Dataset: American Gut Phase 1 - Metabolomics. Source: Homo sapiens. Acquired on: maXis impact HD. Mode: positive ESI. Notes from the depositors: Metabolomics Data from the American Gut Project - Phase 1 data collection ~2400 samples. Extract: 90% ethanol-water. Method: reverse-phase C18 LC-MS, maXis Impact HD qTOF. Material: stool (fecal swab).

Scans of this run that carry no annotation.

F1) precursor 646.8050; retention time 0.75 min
tall, above 50% of base peak: 360.967 | medium, 15-50%: 233.056 | short, below 15%: 189.068	192.055	220.050	234.061	318.961	361.968	487.874	488.867	614.780	632.786	633.777	644.020	645.012

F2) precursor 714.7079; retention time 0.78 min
tall, above 50% of base peak: 314.961	360.965 | medium, 15-50%: 187.049	189.063	233.054	272.955	389.917	434.908	559.800	587.794	588.814	644.753	670.735 | short, below 15%: 370.910	418.900	432.902	440.905	541.779	614.804	632.781	633.740	694.727

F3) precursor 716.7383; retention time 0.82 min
tall, above 50% of base peak: 314.962 | medium, 15-50%: 360.975	559.793	644.760 | short, below 15%: 106.083	188.054	233.057	272.959	315.964	347.906	388.906	388.935	433.903	434.905	487.871	516.841	517.835	541.802	587.805	614.778	626.748	633.747

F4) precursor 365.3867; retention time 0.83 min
tall, above 50% of base peak: 166.868	353.878 | medium, 15-50%: 187.051	272.951	314.964	344.875 | short, below 15%: 184.058	193.946	195.976	203.935	216.955	225.970	286.904	317.914	329.917	330.940	345.373	354.362	356.388	358.950	362.889	362.916

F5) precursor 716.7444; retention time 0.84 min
tall, above 50% of base peak: 314.961	360.964	587.797	644.755 | medium, 15-50%: 189.061	233.052	388.917	433.909	487.874	559.808	588.795	608.738	632.783	670.741 | short, below 15%: 187.048	276.991	315.960	434.902	436.896	560.819	645.771	688.740

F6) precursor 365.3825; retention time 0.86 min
tall, above 50% of base peak: 166.866	353.884 | medium, 15-50%: 314.960 | short, below 15%: 126.955	152.056	195.978	199.967	204.972	205.109	212.980	215.158	235.986	259.882	267.932	271.946	276.931	278.934	300.916	332.876	354.386	358.950	362.898

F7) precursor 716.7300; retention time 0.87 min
tall, above 50% of base peak: 314.964	559.802 | medium, 15-50%: 187.051	188.059	189.064	233.056	315.966	360.969	433.906	480.814	516.841	560.800	587.796	644.760	672.737	716.738 | short, below 15%: 104.069	190.077	234.066	398.920	614.791	670.738

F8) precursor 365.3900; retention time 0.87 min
tall, above 50% of base peak: 166.868	353.884 | medium, 15-50%: 205.974	289.928	344.879 | short, below 15%: 151.099	170.012	184.999	188.050	194.996	202.987	215.139	225.970	226.982	231.042	271.933	272.925	314.958	335.866	354.398	356.404	358.956

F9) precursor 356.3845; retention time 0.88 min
tall, above 50% of base peak: 353.880 | medium, 15-50%: 166.866	344.883 | short, below 15%: 170.863	187.051	195.970	217.968	220.896	225.966	276.931	285.940	289.923	314.945	315.139	315.898	317.952	336.885	345.374	346.925	347.081	354.383	356.387

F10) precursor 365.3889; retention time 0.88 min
tall, above 50% of base peak: 166.865	353.882 | medium, 15-50%: 187.049	235.985	314.957	344.876	354.385 | short, below 15%: 134.021	142.013	171.018	216.945	217.972	225.965	226.981	227.909	233.053	272.952	284.959	313.959	326.880	335.863	357.224

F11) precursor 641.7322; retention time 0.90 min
tall, above 50% of base peak: 233.057	360.966 | medium, 15-50%: 192.055	578.286 | short, below 15%: 120.042	188.058	189.064	205.063	219.040	259.990	314.957	318.958	358.963	432.901	442.882	486.876	514.832	518.838	578.779	614.776	638.738	638.773

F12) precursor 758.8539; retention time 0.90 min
tall, above 50% of base peak: 360.965 | medium, 15-50%: 233.053	314.959	361.970	431.886	487.870	614.781 | short, below 15%: 146.084	161.070	263.005	310.851	318.952	319.955	387.902	405.902	411.893	414.285	433.916	541.784	587.805	632.782	636.769

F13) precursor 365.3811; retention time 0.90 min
tall, above 50% of base peak: 353.881 | medium, 15-50%: 166.865	271.933	314.961	344.879	354.382	362.889 | short, below 15%: 152.055	166.823	167.927	173.968	184.876	235.982	242.995	267.929	272.952	276.942	279.879	335.867	340.939	345.871	358.951

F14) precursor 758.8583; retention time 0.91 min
tall, above 50% of base peak: 360.967 | medium, 15-50%: 189.066	233.055 | short, below 15%: 141.095	146.079	148.063	165.043	314.961	318.963	361.980	429.803	429.897	431.887	487.878	513.819	559.802	587.804	604.799	614.790	632.795	633.785	636.751

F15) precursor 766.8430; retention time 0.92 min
tall, above 50% of base peak: 153.065 | medium, 15-50%: 233.063	360.970	636.758 | short, below 15%: 151.122	154.071	192.036	234.059	263.007	312.849	314.937	319.947	361.968	362.965	413.871	457.419	529.904	534.849	614.782	632.760	632.810	743.960

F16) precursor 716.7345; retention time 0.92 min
tall, above 50% of base peak: 314.962	360.969	644.756 | medium, 15-50%: 233.058	361.964	370.919	541.792	559.799	587.793	588.797	632.797	698.718 | short, below 15%: 263.006	372.863	388.909	390.952	432.898	589.795	626.746	645.756	670.720	716.725

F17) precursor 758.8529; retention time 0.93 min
tall, above 50% of base peak: 233.057	360.968 | medium, 15-50%: 318.953	559.798	632.784 | short, below 15%: 146.089	183.078	219.039	314.964	361.969	362.175	373.892	387.901	431.883	487.873	604.802	614.773	615.769	623.039	636.765	637.752	644.016

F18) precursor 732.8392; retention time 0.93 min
tall, above 50% of base peak: 360.969 | medium, 15-50%: 118.084	233.054	361.965	614.778	632.791 | short, below 15%: 113.108	132.956	174.039	188.059	189.075	191.055	192.055	300.921	318.953	364.034	370.884	431.892	448.940	486.869	487.868	586.792

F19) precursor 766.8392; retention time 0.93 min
tall, above 50% of base peak: 153.065 | medium, 15-50%: 154.070	360.968 | short, below 15%: 110.054	110.881	136.036	155.069	187.051	233.057	361.959	468.857	560.788	598.125	613.778	614.780	632.795	636.753	637.772

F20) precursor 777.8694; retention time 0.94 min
tall, above 50% of base peak: 558.884 | medium, 15-50%: 331.941	360.970	386.984	422.814	541.884	633.745	636.762	686.798	759.845	777.871 | short, below 15%: 165.124	313.934	361.968	387.983	423.796	430.988	485.845	496.850	542.887	559.882	704.808

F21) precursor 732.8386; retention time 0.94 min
tall, above 50% of base peak: 233.056	360.969 | medium, 15-50%: 314.967	632.784 | short, below 15%: 116.076	118.088	192.060	211.902	234.063	263.001	286.963	302.874	318.943	361.974	369.875	487.869	515.807	557.839	605.813	614.792	730.736	731.216

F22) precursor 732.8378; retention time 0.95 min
tall, above 50% of base peak: 360.968 | medium, 15-50%: 118.086	233.057	361.972	614.778	632.786 | short, below 15%: 124.088	187.052	189.002	192.055	223.044	234.048	360.898	389.898	395.878	431.891	432.894	487.873	488.871	586.781	604.791	633.793

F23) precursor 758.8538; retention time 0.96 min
tall, above 50% of base peak: 233.052	360.967 | medium, 15-50%: 636.757 | short, below 15%: 146.059	147.116	189.058	191.062	205.053	215.067	234.054	314.959	361.978	405.912	431.888	459.885	486.889	487.885	514.818	559.805	614.776	632.786	637.762

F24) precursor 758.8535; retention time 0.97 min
tall, above 50% of base peak: 233.055	360.967 | medium, 15-50%: 192.053	231.996	431.890	559.797	586.789	632.792	633.776	636.744 | short, below 15%: 142.084	143.079	217.078	318.959	332.980	382.953	417.769	487.875	614.776	636.780	638.770	723.719

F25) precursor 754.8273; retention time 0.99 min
tall, above 50% of base peak: 360.971	636.759 | medium, 15-50%: 233.054 | short, below 15%: 215.035	289.987	314.796	318.970	319.947	360.895	382.953	387.893	408.932	431.899	487.861	566.814	568.784	586.784	587.793	614.802	632.780	637.763	638.775

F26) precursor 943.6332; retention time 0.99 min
tall, above 50% of base peak: 633.751 | medium, 15-50%: 314.963	360.967	634.250 | short, below 15%: 187.048	189.067	192.050	233.055	273.937	315.967	316.977	317.949	318.958	342.955	358.949	468.850	486.868	608.732	626.749	634.761	641.731	644.755

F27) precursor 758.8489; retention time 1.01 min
tall, above 50% of base peak: 360.969 | medium, 15-50%: 233.055	361.970	614.777	632.790 | short, below 15%: 142.050	146.968	192.055	234.064	243.119	263.007	314.959	373.880	487.880	488.870	559.798	562.850	586.766	604.799	636.756	637.765	638.768

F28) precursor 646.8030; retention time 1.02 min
tall, above 50% of base peak: 360.967 | medium, 15-50%: 233.055	632.788 | short, below 15%: 148.036	192.053	234.059	318.958	361.972	487.869	488.871	614.768	644.016	645.020

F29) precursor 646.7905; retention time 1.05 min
tall, above 50% of base peak: 360.968 | medium, 15-50%: 233.056 | short, below 15%: 192.054	234.062	318.959	361.974	362.974	487.873	614.775	632.793	644.008

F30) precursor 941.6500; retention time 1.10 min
tall, above 50% of base peak: 633.750 | medium, 15-50%: 314.963	634.247 | short, below 15%: 189.064	233.055	272.950	286.966	315.966	317.952	318.957	340.942	342.959	358.952	360.968	361.975	468.852	486.877	608.734	626.754	634.749	635.250	644.756

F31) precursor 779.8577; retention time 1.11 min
tall, above 50% of base peak: 166.085 | medium, 15-50%: 120.080	233.052	260.085	360.968	386.983	558.888	686.804	687.792 | short, below 15%: 121.089	314.948	422.811	485.852	486.876	496.845	531.888	541.878	559.896	636.756	759.841	777.855	779.849

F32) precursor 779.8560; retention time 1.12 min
tall, above 50% of base peak: 166.086 | medium, 15-50%: 120.080	360.963	558.890	686.792	777.869 | short, below 15%: 75.023	167.088	176.058	192.057	234.059	315.911	331.947	386.978	422.810	540.878	541.812	541.882	631.950	632.795	759.855	779.846

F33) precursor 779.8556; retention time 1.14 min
tall, above 50% of base peak: 166.086 | medium, 15-50%: 120.080 | short, below 15%: 121.083	149.068	167.087	360.970	386.992	558.888	626.737	636.756	686.778	687.799	777.848	779.850

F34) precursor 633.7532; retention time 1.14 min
tall, above 50% of base peak: 233.056	360.967 | short, below 15%: 148.039	187.050	192.053	234.059	314.962	318.958	361.971	487.870	614.776	633.749

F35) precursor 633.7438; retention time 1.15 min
tall, above 50% of base peak: 233.056	360.968 | short, below 15%: 148.039	187.049	189.064	192.053	234.058	314.962	318.956	361.970	487.870	614.776

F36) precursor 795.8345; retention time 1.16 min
tall, above 50% of base peak: 182.068 | medium, 15-50%: 181.057	183.072	360.968 | short, below 15%: 167.038	170.132	180.064	184.080	233.060	487.854	487.894	614.701	614.792	636.700

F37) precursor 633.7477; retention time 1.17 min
tall, above 50% of base peak: 233.056	360.967 | short, below 15%: 192.053	234.058	314.962	318.956	361.971	487.872	614.776	633.751

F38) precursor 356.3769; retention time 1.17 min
tall, above 50% of base peak: 166.868	353.881 | medium, 15-50%: 332.870 | short, below 15%: 119.070	166.087	186.015	187.051	204.979	207.957	208.967	216.952	221.084	226.975	235.975	271.925	276.934	278.926	287.923	314.958	344.875	345.380	345.876

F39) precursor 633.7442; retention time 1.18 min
tall, above 50% of base peak: 360.967 | medium, 15-50%: 233.055 | short, below 15%: 192.053	219.041	234.059	314.961	318.956	361.970	487.873	614.776	633.751

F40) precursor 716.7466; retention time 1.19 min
tall, above 50% of base peak: 314.960	360.967	559.800	644.758 | medium, 15-50%: 166.863	233.056	372.877	401.014	516.840	560.805	587.795	588.833	632.793	670.730 | short, below 15%: 234.062	315.959	342.956	383.826	390.888	541.798	671.768	688.761

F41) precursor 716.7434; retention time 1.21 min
tall, above 50% of base peak: 314.961 | medium, 15-50%: 160.063	192.050	233.057	360.961	559.809	560.795	587.803	644.757	716.748 | short, below 15%: 187.051	245.006	273.936	315.958	372.869	388.910	414.897	433.901	608.718	626.746	633.747	645.747

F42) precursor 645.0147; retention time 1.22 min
tall, above 50% of base peak: 233.056	360.970 | medium, 15-50%: 187.050	560.814	645.012 | short, below 15%: 149.038	192.053	215.047	234.054	318.957	361.968	442.368	473.854	486.869	487.877	508.863	542.811	559.808	563.807	578.288	578.783	632.791

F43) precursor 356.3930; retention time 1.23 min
tall, above 50% of base peak: 166.867	353.880 | medium, 15-50%: 314.966	344.878 | short, below 15%: 115.021	146.029	164.005	177.174	187.053	187.968	189.067	208.971	213.989	245.926	258.927	276.956	332.879	336.055	337.835	340.943	345.157	345.385

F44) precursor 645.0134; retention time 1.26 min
tall, above 50% of base peak: 360.964	645.012 | medium, 15-50%: 187.049	233.056	234.059	361.969 | short, below 15%: 149.042	193.056	271.946	318.966	340.937	434.911	500.183	515.337	559.799	562.827	578.279	604.387	614.773	622.016	625.768	643.163

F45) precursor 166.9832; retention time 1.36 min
tall, above 50% of base peak: 120.080 | short, below 15%: 83.051	84.957	102.970	114.070	120.983	121.082	124.051	130.962	131.047	148.117	148.971	149.062	149.959	150.061

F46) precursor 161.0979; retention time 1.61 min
tall, above 50% of base peak: 100.075 | short, below 15%: 84.958	86.058	91.940	100.052	101.078	115.975	117.976	118.087	118.941	131.976	141.958	142.087	143.083

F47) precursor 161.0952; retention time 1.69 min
tall, above 50% of base peak: 100.075 | short, below 15%: 97.973	101.077	113.961	118.086	136.949	142.090

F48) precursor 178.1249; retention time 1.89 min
tall, above 50% of base peak: 178.122 | medium, 15-50%: 119.052 | short, below 15%: 118.043	132.006	135.082	158.962	160.070	165.080

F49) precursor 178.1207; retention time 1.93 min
tall, above 50% of base peak: 178.122 | medium, 15-50%: 119.046 | short, below 15%: 91.052	102.969	109.097	147.973	148.983	149.012	166.041	168.208

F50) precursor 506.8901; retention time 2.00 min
tall, above 50% of base peak: 235.069 | medium, 15-50%: 236.072	488.884 | short, below 15%: 193.064	219.984	220.126	233.052	242.093	248.073	251.064	276.077	277.943	278.967	290.104	294.035	301.941	398.110	453.991	462.491	488.851	492.224	503.313

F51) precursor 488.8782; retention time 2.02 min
tall, above 50% of base peak: 235.070 | medium, 15-50%: 193.063 | short, below 15%: 127.048	159.074	180.102	184.992	189.111	192.054	194.042	197.014	224.824	226.125	228.079	236.074	237.076	291.037	361.967	428.827	433.169	446.916	451.181

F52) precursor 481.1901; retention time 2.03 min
tall, above 50% of base peak: 481.188 | short, below 15%: 87.047	151.045	199.090	204.004	220.025	230.824	241.072	245.079	264.081	276.072	290.951	296.927	299.059	313.051	323.033	361.159	421.161	421.784	460.165	463.185	478.678

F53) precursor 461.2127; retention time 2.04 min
tall, above 50% of base peak: 242.099 | medium, 15-50%: 143.066 | short, below 15%: 97.026	114.061	146.161	185.081	189.071	197.049	203.096	215.083	231.081	243.100	244.050	279.142	294.951	349.080	356.107	374.047	411.503	416.040	439.063	447.174

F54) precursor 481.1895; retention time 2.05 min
tall, above 50% of base peak: 481.189 | short, below 15%: 138.025	168.066	182.027	206.923	220.118	235.055	238.083	242.099	258.984	264.082	288.110	324.982	345.078	361.023	414.043	421.167	422.129	441.196	463.178	464.186	478.689

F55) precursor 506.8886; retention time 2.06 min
tall, above 50% of base peak: 235.071 | short, below 15%: 169.940	178.050	192.046	193.060	194.042	194.060	195.063	236.075	251.061	264.081	289.152	318.094	351.037	361.979	389.102	404.121	487.183	488.879	489.871	505.174	506.884

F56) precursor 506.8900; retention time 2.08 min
tall, above 50% of base peak: 235.072 | medium, 15-50%: 193.060 | short, below 15%: 153.018	168.062	174.042	191.047	194.042	201.120	206.043	209.124	236.047	236.077	274.033	288.122	290.138	317.032	351.949	355.215	361.982	362.977	431.966	488.874

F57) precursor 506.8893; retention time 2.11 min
tall, above 50% of base peak: 235.072 | medium, 15-50%: 193.062 | short, below 15%: 94.077	152.034	177.019	192.050	194.052	210.040	221.140	236.074	237.073	435.079	488.887	489.877

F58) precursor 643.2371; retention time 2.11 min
tall, above 50% of base peak: 643.244 | medium, 15-50%: 330.107	423.150 | short, below 15%: 162.114	167.028	203.092	243.088	321.105	330.216	331.115	348.991	374.996	424.114	439.428	460.206	470.018	478.189	481.210	510.855	541.700	602.033	640.985

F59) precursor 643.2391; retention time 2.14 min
tall, above 50% of base peak: 643.246 | short, below 15%: 157.905	187.007	240.073	244.090	330.105	364.127	370.405	374.981	381.116	426.121	465.156	497.551	510.847	557.189	582.030	583.219	625.234	637.973	640.977	641.511	641.720

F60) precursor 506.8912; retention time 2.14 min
tall, above 50% of base peak: 235.071 | medium, 15-50%: 236.074 | short, below 15%: 131.952	169.087	175.055	175.146	189.062	192.055	193.062	253.082	278.033	283.998	317.953	320.999	331.111	361.967	367.358	379.972	386.112	471.007	488.873	506.895
